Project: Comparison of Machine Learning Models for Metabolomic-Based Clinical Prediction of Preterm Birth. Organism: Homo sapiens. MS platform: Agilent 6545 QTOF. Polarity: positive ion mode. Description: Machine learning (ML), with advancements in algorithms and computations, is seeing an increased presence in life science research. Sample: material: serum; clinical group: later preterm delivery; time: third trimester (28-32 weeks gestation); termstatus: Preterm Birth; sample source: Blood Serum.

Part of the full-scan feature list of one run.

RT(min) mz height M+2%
1.98 159.076 9.3e2 -
1.98 337.086 6.5e2 -
1.99 166.039 2.0e3 -
1.99 231.017 9.8e2 -
1.99 331.069 6.7e2 -
1.99 114.025 5.9e2 -
1.99 203.023 5.4e2 -
1.99 184.094 6.9e2 -
1.99 124.990 5.7e2 -
1.99 242.010 5.5e2 -
2.00 338.152 6.0e2 -
2.00 204.123 2.9e3 -
2.00 343.171 1.4e3 -
2.00 217.038 1.0e3 -
2.00 160.097 6.7e2 -
2.02 246.206 6.4e2 -
2.02 182.079 2.4e3 -
2.02 273.094 9.4e2 -
2.03 247.072 2.9e3 -
2.03 234.133 1.8e3 -
2.04 72.937 8.9e2 -
2.04 183.063 8.9e2 -
2.04 217.154 1.9e3 -
2.05 246.133 6.3e2 -
2.05 239.077 1.1e3 -
2.06 253.118 3.2e3 -
2.06 262.128 5.9e2 -
2.07 188.127 5.8e2 -
2.07 88.075 6.4e2 -
2.08 120.080 6.4e2 -
2.09 239.174 5.4e2 -
2.10 144.048 1.4e3 -
2.10 170.154 6.6e2 -
2.11 199.058 4.1e3 -
2.13 294.154 1.7e3 -
2.13 127.073 9.0e2 -
2.13 272.135 7.5e2 -
2.14 198.074 3.3e3 -
2.14 189.043 1.2e3 -
2.14 122.096 1.0e3 -
2.16 156.027 9.0e2 -
2.18 187.094 2.8e3 -
2.18 242.099 6.1e2 -
2.19 215.089 1.2e3 -
2.19 289.125 5.9e2 -
2.19 110.060 5.3e2 -
2.20 227.052 9.1e2 -
2.20 142.938 5.6e2 -
2.20 191.079 2.5e3 -
2.20 153.073 9.1e2 -
2.20 372.066 9.0e2 -
2.20 124.076 7.9e2 -
2.21 328.102 2.0e3 -
2.21 345.128 9.4e2 -
2.21 210.074 5.5e2 -
2.23 139.036 3.0e3 -
2.23 99.044 2.8e3 -
2.23 124.028 2.0e3 -
2.23 183.528 1.6e3 -
2.23 101.060 9.5e2 -
2.23 166.047 6.6e2 -
2.23 277.066 6.0e2 -
2.23 247.049 2.0e3 -
2.23 240.084 9.1e2 -
2.23 186.074 5.4e2 -
2.24 98.518 1.9e3 -
2.24 155.001 1.7e3 -
2.24 164.920 7.1e2 -
2.25 173.012 8.8e2 -
2.25 167.056 6.9e2 -
2.26 320.095 8.1e2 -
2.26 157.047 1.8e3 -
2.27 267.133 1.9e3 -
2.29 204.123 1.6e3 -
2.29 193.045 7.5e2 -
2.29 158.118 5.2e2 -
2.30 113.060 6.8e2 -
2.30 228.066 5.7e2 -
2.32 213.073 3.7e3 -
2.32 216.196 5.3e2 -
2.32 237.110 7.5e2 -
2.33 247.129 1.3e3 -
2.34 143.067 3.3e3 -
2.34 149.020 5.6e2 -
2.36 203.089 6.0e2 -
2.37 156.063 1.7e3 -
2.37 214.118 7.0e2 -
2.37 78.997 1.6e3 -
2.37 228.969 5.4e2 -
2.39 155.068 5.3e2 -
2.41 229.104 5.6e2 -
2.41 182.985 5.1e2 -
2.42 164.032 6.5e2 -
2.42 130.086 3.0e3 -
2.44 157.095 2.5e3 -
2.44 111.091 1.5e3 -
2.45 158.087 5.3e2 -
2.46 80.993 6.7e2 -
2.47 279.100 6.2e2 -
2.47 247.105 5.7e2 -
